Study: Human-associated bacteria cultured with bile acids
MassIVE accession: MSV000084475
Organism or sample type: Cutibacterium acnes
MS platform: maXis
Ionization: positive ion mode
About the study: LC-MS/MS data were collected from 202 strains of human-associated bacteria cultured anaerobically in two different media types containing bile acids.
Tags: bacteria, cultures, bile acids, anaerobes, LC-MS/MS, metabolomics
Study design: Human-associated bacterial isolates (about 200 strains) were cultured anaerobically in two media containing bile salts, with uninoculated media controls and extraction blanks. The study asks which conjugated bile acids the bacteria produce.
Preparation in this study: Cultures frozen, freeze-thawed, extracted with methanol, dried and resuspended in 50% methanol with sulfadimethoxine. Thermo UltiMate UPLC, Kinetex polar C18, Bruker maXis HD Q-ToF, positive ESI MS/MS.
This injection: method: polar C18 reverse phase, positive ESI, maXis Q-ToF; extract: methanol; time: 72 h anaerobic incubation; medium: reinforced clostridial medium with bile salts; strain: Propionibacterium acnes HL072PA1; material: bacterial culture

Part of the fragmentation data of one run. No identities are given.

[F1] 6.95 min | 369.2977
{"mz_values": [369.3000,184.8920,324.3284,284.2933,99.0425,162.9944,85.0987,242.1228,176.1504,293.2750,237.1030,145.1010,273.1750,367.2616,305.8368],
 "intensity_values": [999,149,92,85,83,81,78,76,69,67,57,52,50,45,36]}

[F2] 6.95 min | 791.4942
{"mz_values": [791.4913,226.9516,735.4335,736.4307,210.0493,243.9505,520.8908,789.5229,90.9753,379.9150,777.2466,377.2461,318.1027,374.3093,635.1694,121.0291,158.9694,651.3696],
 "intensity_values": [999,84,77,41,27,27,27,27,26,24,24,23,22,22,22,21,21,21]}

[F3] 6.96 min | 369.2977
{"mz_values": [369.2989,184.8882,367.1888,90.9751,185.8937,97.0998,202.9045,198.1193,116.0694,278.0755,257.2675,165.0150,283.2587,313.1429,176.1489,209.0825,352.2017,165.1651],
 "intensity_values": [999,222,98,97,90,77,77,74,72,69,66,64,64,58,57,57,55,52]}

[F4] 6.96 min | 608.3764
{"mz_values": [200.9530,608.3748,336.9244,226.9516,404.9143,407.2375,158.9636,552.3170,437.1987,90.9760,408.2419,268.9547,605.4263,525.2553,606.3584,355.0904,490.3393,146.0950],
 "intensity_values": [999,839,356,151,110,104,84,73,56,53,48,41,40,39,38,31,30,29]}

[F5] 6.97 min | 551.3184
{"mz_values": [551.3180,437.2639,495.2563,238.1142,486.7479,298.3440,182.0267,203.0329,395.8995,149.0257,345.2348,439.2217,468.2814,256.9490,95.0835,249.1404,547.3846,267.1547],
 "intensity_values": [999,125,104,93,83,70,67,63,63,60,59,58,54,49,47,47,47,46]}

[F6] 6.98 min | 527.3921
{"mz_values": [527.3930,184.8884,90.9744,158.9699,121.0618,269.1391,297.2784,200.9524,357.1619,457.3271,525.3507,284.8199,202.9077,186.8763,235.0060,226.9485,311.2926,441.3098],
 "intensity_values": [999,115,95,73,57,47,41,41,40,40,39,37,36,34,33,32,32,32]}

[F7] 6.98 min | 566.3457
{"mz_values": [226.9516,158.9625,90.9750,566.3407,564.6175,294.8646,227.9514,159.9644,283.2606,80.9469,97.1025,502.8035,226.9236,128.9533,221.1042,226.8747,150.0459,267.2751],
 "intensity_values": [999,764,606,298,125,111,89,83,75,61,57,57,54,53,52,52,51,49]}

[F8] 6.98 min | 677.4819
{"mz_values": [200.9525,677.4772,336.9232,675.4154,156.9868,499.1397,180.0953,226.9581,268.9365,388.8466,404.9106,98.1075,675.4760,674.4770,264.9315,135.0016,281.8821,535.3213],
 "intensity_values": [999,670,220,95,74,69,66,64,60,55,52,50,48,43,42,40,39,39]}

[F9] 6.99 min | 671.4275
{"mz_values": [671.4263,279.1525,200.9556,669.4107,83.0615,90.9776,407.2377,226.9557,175.1506,128.9542,158.9689,311.2956,264.9284,332.1315,485.2245,141.9685,280.1638,219.1262],
 "intensity_values": [999,197,164,135,117,115,94,80,73,68,63,62,61,55,52,51,45,43]}

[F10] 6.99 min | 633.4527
{"mz_values": [633.4525,226.9525,158.9624,90.9757,200.9523,616.3492,255.1366,267.0290,226.8787,223.8877,229.0474,425.3019,434.9744,192.1014,294.8603,274.1043,376.1751,138.0670],
 "intensity_values": [999,692,447,292,97,77,68,66,64,55,54,54,54,52,52,50,47,45]}

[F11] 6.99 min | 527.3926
{"mz_values": [527.3937,90.9769,158.9606,200.9530,252.8736,184.8839,387.2464,252.1333,524.3251,83.0588,321.8648,456.2121,525.3924,186.8949,525.3013,283.2828,263.1239,167.0647],
 "intensity_values": [999,321,203,202,191,150,97,90,82,77,77,77,77,73,73,71,70,66]}

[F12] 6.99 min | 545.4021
{"mz_values": [545.4043,226.8801,285.2938,128.9538,172.9792,362.8547,140.0696,340.9086,228.9597,192.0657,542.5397,364.8388,161.1717,181.0801,212.0778,339.1422,416.7667,312.3076],
 "intensity_values": [999,117,81,74,70,62,57,46,44,43,43,41,37,37,37,37,37,36]}

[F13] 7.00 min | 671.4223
{"mz_values": [671.4233,407.2411,360.2162,200.9531,279.1541,128.9520,615.3632,408.2408,332.9167,226.9564,535.3308,336.9332,669.4100,559.3174,284.8529,264.9323,407.1754,616.3629],
 "intensity_values": [999,322,316,261,112,85,83,75,49,43,42,41,40,37,37,36,36,36]}

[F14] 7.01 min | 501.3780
{"mz_values": [501.3769,158.9639,90.9759,226.9500,435.2375,193.0443,184.8895,83.0589,453.2548,149.0582,161.0204,252.8777,444.2488,499.2677,182.8905,436.2430,196.0685,455.2391],
 "intensity_values": [999,750,652,195,92,72,66,58,50,46,40,39,37,32,32,31,29,29]}

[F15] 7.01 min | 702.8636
{"mz_values": [226.9517,158.9637,362.9250,294.9341,227.9577,430.9157,200.9483,385.8274,411.1917,90.9752,698.9896,699.9940,83.0602,230.9633,305.1411,430.8457,439.1515,357.1345],
 "intensity_values": [999,240,162,41,35,34,32,32,31,30,30,28,27,27,25,24,24,23]}

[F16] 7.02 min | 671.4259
{"mz_values": [671.4244,360.2144,407.2406,604.3834,605.3939,200.9533,361.2168,408.2476,226.9506,158.9635,535.3438,615.3654,279.1554,605.3073,443.2063,474.2626,266.1547,151.0705],
 "intensity_values": [999,693,492,217,168,158,144,140,53,41,40,40,30,29,24,24,23,21]}

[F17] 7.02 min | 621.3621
{"mz_values": [621.3610,540.0052,477.9903,475.9930,393.9667,519.2927,455.9843,521.3085,558.0185,541.0137,413.9728,415.9735,331.9524,125.9905,289.9439,353.9548,618.3617,351.9652],
 "intensity_values": [999,366,116,109,104,102,98,84,73,72,68,53,50,48,46,39,35,33]}

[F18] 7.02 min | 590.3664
{"mz_values": [279.1575,590.3705,252.8758,407.2426,184.8891,200.9555,523.3273,588.3830,408.2510,266.1474,280.1593,151.0701,476.2440,435.2210,453.2639,205.0486,307.1675,336.3366],
 "intensity_values": [999,449,418,354,178,143,134,134,124,119,96,85,84,82,81,74,69,69]}
